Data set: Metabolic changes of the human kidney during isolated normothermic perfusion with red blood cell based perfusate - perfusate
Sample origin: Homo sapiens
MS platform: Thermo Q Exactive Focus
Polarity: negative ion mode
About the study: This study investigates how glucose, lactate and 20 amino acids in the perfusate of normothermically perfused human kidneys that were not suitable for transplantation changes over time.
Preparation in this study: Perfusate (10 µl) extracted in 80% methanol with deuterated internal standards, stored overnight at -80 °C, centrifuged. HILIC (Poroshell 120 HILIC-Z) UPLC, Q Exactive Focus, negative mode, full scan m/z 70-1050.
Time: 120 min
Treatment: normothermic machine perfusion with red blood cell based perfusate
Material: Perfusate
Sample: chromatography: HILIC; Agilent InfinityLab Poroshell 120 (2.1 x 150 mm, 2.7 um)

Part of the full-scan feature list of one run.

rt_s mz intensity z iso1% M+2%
719 626.838 7.4e4 - - -
719 236.971 4.8e4 - - -
720 174.908 1.7e5 - - -
720 165.951 1.3e5 - - -
720 280.389 6.5e4 - - -
720 348.105 1.4e5 - - -
720 152.035 5.9e4 - - -
720 158.893 5.6e4 - - -
721 123.989 3.6e4 - - -
721 79.957 3.5e4 - - -
721 452.844 4.5e4 - - -
722 171.103 9.5e4 - - -
722 171.139 8.7e4 - - -
722 366.044 5.6e4 - - -
722 633.843 1.2e5 - - -
722 182.094 8.2e4 - - -
722 465.042 5.5e4 - - -
722 324.936 3.8e4 - - -
723 721.824 1.1e5 - - -
723 393.857 9.6e4 - - -
723 351.091 8.2e4 - - -
723 270.909 7.6e4 - - -
723 149.072 6.3e4 - - -
723 828.782 6.8e4 - - -
723 985.763 4.7e4 - - -
723 241.217 6.6e4 - - -
724 307.876 1.8e5 - - -
724 306.875 1.5e5 - - -
724 193.911 9.9e4 - - -
724 809.804 9.4e4 - - -
724 182.093 8.5e4 - - -
724 115.003 5.9e4 - - -
724 132.868 5.3e4 - - -
724 79.966 4.7e4 - - -
724 147.067 4.1e4 - - -
724 740.802 2.2e5 - - -
724 797.889 5.5e4 - - -
724 117.929 4.0e4 - - -
724 125.900 3.7e4 - - -
724 897.783 8.6e4 - - -
724 196.895 7.1e4 - - -
724 160.893 4.6e4 - - -
725 76.979 1.0e5 - - -
725 916.761 8.0e4 - - -
725 149.009 5.2e4 - - -
726 241.012 1.3e5 - - -
726 205.160 6.4e4 - - -
726 166.023 4.6e4 - - -
726 290.107 3.7e4 - - -
726 344.319 3.6e4 - - -
726 481.840 3.3e4 - - -
726 414.980 2.4e5 - - -
726 76.979 9.0e4 - - -
726 652.822 8.9e4 - - -
726 152.035 4.3e4 - - -
726 394.872 3.0e4 - - -
726 327.839 6.9e4 - - -
726 122.023 5.1e4 - - -
726 460.859 3.4e4 - - -
726 348.865 2.9e4 - - -
727 349.099 7.9e4 - - -
727 847.761 4.7e4 - - -
727 182.094 8.3e4 - - -
727 125.900 3.9e4 - - -
727 114.056 2.9e4 - - -
727 140.012 5.2e4 - - -
727 139.081 3.1e4 - - -
728 140.986 4.2e4 - - -
728 113.024 3.3e4 - - -
728 571.023 3.0e4 - - -
728 157.087 7.2e4 - - -
728 120.012 4.5e4 - - -
728 153.992 3.7e4 - - -
728 566.840 1.3e5 - - -
728 171.139 8.4e4 - - -
728 565.844 8.0e4 - - -
728 172.958 6.3e4 - - -
728 143.035 4.4e4 - - -
728 671.800 4.4e4 - - -
728 79.957 3.1e4 - - -
729 85.999 3.0e4 - - -
729 123.902 1.2e5 - - -
729 199.957 8.2e4 - - -
729 351.096 7.2e4 - - -
729 115.007 2.7e5 - - -
729 240.020 1.0e5 - - -
729 452.937 5.9e4 - - -
729 119.070 5.1e4 - - -
729 184.995 5.0e4 - - -
729 445.794 4.7e4 - - -
729 144.974 3.2e4 - - -
730 778.757 9.0e4 - - -
730 430.832 4.8e4 - - -
730 158.046 4.7e4 - - -
730 759.780 3.9e4 - - -
730 847.760 3.5e4 - - -
730 675.960 6.8e4 - - -
730 446.028 4.7e4 - - -
730 86.975 4.4e4 - - -
730 157.035 3.6e4 - - -
730 125.900 4.8e4 - - -
730 79.957 3.3e4 - - -
731 182.094 7.0e4 - - -
731 597.974 4.6e4 - - -
731 621.930 6.7e4 - - -
731 430.299 4.2e4 - - -
731 181.071 3.8e4 - - -
731 149.109 3.1e4 - - -
731 341.318 3.0e4 - - -
731 129.092 7.3e4 - - -
731 122.033 3.8e4 - - -
731 468.788 3.2e4 - - -
732 175.006 1.6e5 - - -
732 167.057 1.0e5 - - -
732 156.893 9.3e4 - - -
732 276.972 1.4e5 - - -
732 187.107 7.8e4 - - -
732 139.994 7.3e4 - - -
732 168.050 6.5e4 - - -
732 583.819 5.0e4 - - -
732 145.051 3.5e4 - - -
732 389.881 1.6e5 - - -
732 194.946 8.5e4 - - -
732 640.751 8.4e4 - - -
732 171.140 8.1e4 - - -
732 76.979 7.9e4 - - -
732 481.988 7.4e4 - - -
732 342.316 6.3e4 - - -
732 604.795 5.6e4 - - -
732 816.712 4.9e4 - - -
733 250.868 1.3e5 - - -
733 250.145 5.6e4 - - -
733 203.914 4.5e4 - - -
733 562.765 3.9e4 - - -
733 256.966 3.8e4 - - -
733 96.986 3.2e4 - - -
733 312.869 1.1e5 - - -
733 466.787 6.7e4 - - -
733 111.947 6.6e4 - - -
733 182.094 6.2e4 - - -
733 264.961 5.1e4 - - -
733 123.989 4.3e4 - - -
733 157.043 7.7e4 - - -
733 202.916 5.9e4 - - -
733 160.968 5.3e4 - - -
733 444.796 3.2e4 - - -
733 294.894 3.1e4 - - -
734 294.903 4.7e4 - - -
734 95.986 4.2e4 - - -
734 151.039 3.8e4 - - -
734 372.890 3.6e4 - - -
734 327.839 3.4e4 - - -
734 125.900 4.4e4 - - -
734 366.044 3.1e4 - - -
734 214.916 1.8e5 - - -
734 346.856 1.0e5 - - -
734 258.918 7.2e4 - - -
734 296.874 5.2e4 - - -
734 311.353 4.1e4 - - -
734 248.889 3.6e4 - - -
734 678.706 3.4e4 - - -
735 290.890 2.2e5 - - -
735 408.866 1.3e5 - - -
735 212.957 1.0e5 - - -
735 348.845 8.1e4 - - -
735 111.020 4.7e4 - - -
735 350.745 3.8e4 - - -
735 386.053 3.8e4 - - -
735 135.045 3.3e4 - - -
735 114.980 2.7e5 - - -
735 140.012 5.9e4 - - -
735 410.845 4.5e4 - - -
735 212.829 4.3e4 - - -
735 153.992 3.1e4 - - -
735 75.009 3.1e4 - - -
735 115.007 2.8e5 - - -
735 131.071 5.3e4 - - -
735 196.895 4.3e4 - - -
736 136.991 5.2e4 - - -
736 119.976 4.9e4 - - -
736 79.957 4.6e4 - - -
736 352.943 3.9e4 - - -
736 464.788 2.5e5 - - -
736 311.893 8.6e4 - - -
736 501.995 6.2e4 - - -
736 196.895 6.1e4 - - -
736 501.001 5.9e4 - - -
736 184.994 4.6e4 - - -
736 128.951 4.5e4 - - -
736 385.058 3.4e4 - - -
736 446.028 3.1e4 - - -
736 116.978 3.0e4 - - -
736 274.932 2.2e5 - - -
736 139.975 1.4e5 - - -
736 160.949 1.2e5 - - -
736 116.959 8.5e4 - - -
736 103.004 8.0e4 - - -
736 309.900 4.6e4 - - -
736 290.934 4.2e4 - - -
736 255.971 3.4e4 - - -
736 351.099 3.3e4 - - -
736 348.001 3.2e4 - - -
736 248.973 3.1e4 - - -
736 148.096 3.0e4 - - -
737 192.957 2.6e5 - - -
737 386.035 5.5e4 - - -
737 83.033 4.2e4 - - -
737 125.900 4.1e4 - - -
737 114.056 3.3e4 - - -
737 482.033 3.1e4 - - -
737 428.830 1.9e5 - - -
737 168.050 8.4e4 - - -
737 287.397 6.9e4 - - -
737 343.820 5.8e4 - - -
737 139.081 3.0e4 - - -
737 143.071 7.3e4 - - -
737 258.944 3.2e4 - - -
737 149.109 3.1e4 - - -
737 399.838 2.9e4 - - -
738 384.056 2.0e5 - - -
738 182.094 6.8e4 - - -
738 86.975 4.2e4 - - -
738 344.818 3.3e4 - - -
738 185.155 3.4e4 - - -
738 118.999 5.8e4 - - -
738 76.979 5.7e4 - - -
738 119.070 5.4e4 - - -
739 624.777 7.1e4 - - -
739 174.012 6.5e4 - - -
739 119.000 4.9e4 - - -
739 662.732 4.5e4 - - -
739 125.900 4.0e4 - - -
739 182.093 5.9e4 - - -
739 111.009 9.3e4 - - -
739 98.967 6.1e4 - - -
739 344.319 7.3e4 - - -
739 156.012 4.9e4 - - -
739 546.791 4.6e4 - - -
739 134.865 4.4e4 - - -
740 586.822 2.5e5 - - -
740 336.971 8.9e4 - - -
740 236.918 5.9e4 - - -
740 646.759 5.6e4 - - -
740 394.872 5.0e4 - - -
740 334.850 4.3e4 - - -
740 450.813 4.3e4 - - -
740 311.353 3.3e4 - - -
740 125.024 3.0e4 - - -
740 123.022 1.0e5 - - -
740 582.001 6.5e4 - - -
740 209.030 5.4e4 - - -
740 521.981 5.1e4 - - -
740 293.926 3.8e4 - - -
740 115.007 2.7e5 - - -
740 392.892 2.3e5 - - -
740 234.894 2.1e5 - - -
740 330.882 1.1e5 - - -
740 252.905 1.0e5 - - -
740 412.856 9.4e4 - - -
740 659.986 5.1e4 - - -
740 151.041 3.6e4 - - -
740 122.025 3.6e4 - - -
740 96.977 3.5e4 - - -
740 343.995 3.2e4 - - -
741 315.041 2.1e5 - - -
741 190.035 8.5e4 - - -
741 180.952 6.3e4 - - -
741 198.982 5.3e4 - - -
741 152.035 4.7e4 - - -
741 167.997 4.5e4 - - -
741 202.036 4.0e4 - - -
741 177.040 1.9e5 - - -
741 205.035 1.4e5 - - -
741 149.009 1.1e5 - - -
741 280.900 9.0e4 - - -
741 189.077 7.6e4 - - -
741 205.160 5.4e4 - - -
741 272.063 5.0e4 - - -
741 528.828 4.7e4 - - -
741 290.861 4.7e4 - - -
741 411.862 4.3e4 - - -
741 162.978 4.0e4 - - -
741 79.957 3.7e4 - - -
741 274.887 2.5e5 - - -
741 161.045 2.4e5 - - -
741 133.014 2.3e5 - - -
741 332.871 1.8e5 - - -
741 163.024 1.7e5 - - -
741 162.041 1.4e5 - - -
741 157.050 1.1e5 - - -
741 204.913 8.7e4 - - -
741 158.046 6.7e4 - - -
741 274.960 5.1e4 - - -
741 290.107 4.9e4 - - -
741 214.939 4.7e4 - - -
741 205.071 4.7e4 - - -
741 311.168 4.2e4 - - -
741 248.973 3.1e4 - - -
742 296.913 2.8e5 - - -
742 374.907 1.4e5 - - -
742 318.876 1.3e5 - - -
742 608.804 1.3e5 - - -
742 296.895 1.2e5 - - -
742 466.059 8.8e4 - - -
742 530.817 8.2e4 - - -
742 132.030 7.7e4 - - -
742 485.026 7.5e4 - - -
742 360.932 7.2e4 - - -
742 186.077 6.4e4 - - -
742 434.839 6.4e4 - - -
742 264.953 5.7e4 - - -
742 340.858 5.4e4 - - -
742 318.895 5.4e4 - - -
742 156.012 4.8e4 - - -
742 354.892 4.7e4 - - -
742 177.983 4.2e4 - - -
742 145.051 3.8e4 - - -
742 120.012 3.6e4 - - -
742 265.148 3.2e4 - - -
742 229.119 8.2e4 - - -
742 139.000 4.6e4 - - -
742 433.842 3.2e4 - - -
742 630.786 1.1e5 - - -
742 414.874 7.2e4 - - -
742 668.740 4.7e4 - - -
743 424.853 1.2e5 - - -
743 652.767 1.2e5 - - -
743 474.896 8.8e4 - - -
743 378.917 6.5e4 - - -
743 526.080 5.2e4 - - -
743 548.061 4.4e4 - - -
743 122.033 3.9e4 - - -
743 570.849 2.5e5 - - -
743 295.919 1.5e5 - - -
743 400.880 7.2e4 - - -
743 280.984 5.5e4 - - -
743 263.959 5.4e4 - - -
743 496.877 4.9e4 - - -
743 460.921 3.4e4 - - -
743 274.916 1.9e5 - - -
743 373.906 1.2e5 - - -
743 454.822 9.0e4 - - -
743 377.922 5.9e4 - - -
743 162.939 4.1e4 - - -
744 378.898 1.6e5 - - -
744 536.825 7.9e4 - - -
744 418.974 4.6e4 - - -
744 288.082 4.2e4 - - -
744 135.030 3.7e4 - - -
744 253.217 3.4e4 - - -
744 302.947 1.5e5 - - -
744 240.973 1.3e5 - - -
744 596.846 1.2e5 - - -
744 233.155 1.1e5 - - -
744 240.992 1.1e5 - - -
744 199.170 8.9e4 - - -
744 254.371 5.7e4 - - -
744 435.844 5.5e4 - - -
744 856.717 4.5e4 - - -
744 98.980 3.7e4 - - -
744 220.945 2.2e5 - - -
744 466.014 1.3e5 - - -
744 420.882 1.0e5 - - -
744 322.995 9.7e4 - - -
744 286.916 8.9e4 - - -
744 245.015 5.3e4 - - -
744 256.905 3.8e4 - - -
745 480.904 1.9e5 - - -
745 395.888 1.3e5 - - -
745 396.889 1.1e5 - - -
745 356.890 1.1e5 - - -
745 134.973 7.8e4 - - -
745 159.939 7.3e4 - - -
745 502.886 6.9e4 - - -
745 165.951 6.6e4 - - -
745 336.890 6.0e4 - - -
745 174.908 5.1e4 - - -
745 368.920 3.8e4 - - -
745 414.087 3.6e4 - - -
745 83.033 3.3e4 - - -
745 242.944 2.1e5 - - -
745 380.877 6.4e4 - - -
745 311.168 3.6e4 - - -
745 117.056 4.4e4 - - -
746 124.040 7.8e4 - - -
746 522.830 6.7e4 - - -
746 179.056 4.9e4 - - -
746 422.861 3.6e4 - - -
746 175.020 2.6e5 - - -
746 592.830 2.5e5 - - -
746 614.812 2.2e5 - - -
746 442.992 1.8e5 - - -
746 566.027 1.7e5 - - -
746 426.961 1.7e5 - - -
746 82.003 1.5e5 - - -
746 499.873 7.7e4 - - -
746 681.968 7.0e4 - - -
746 408.866 5.0e4 - - -
746 184.994 4.8e4 - - -
746 562.906 1.4e5 - - -
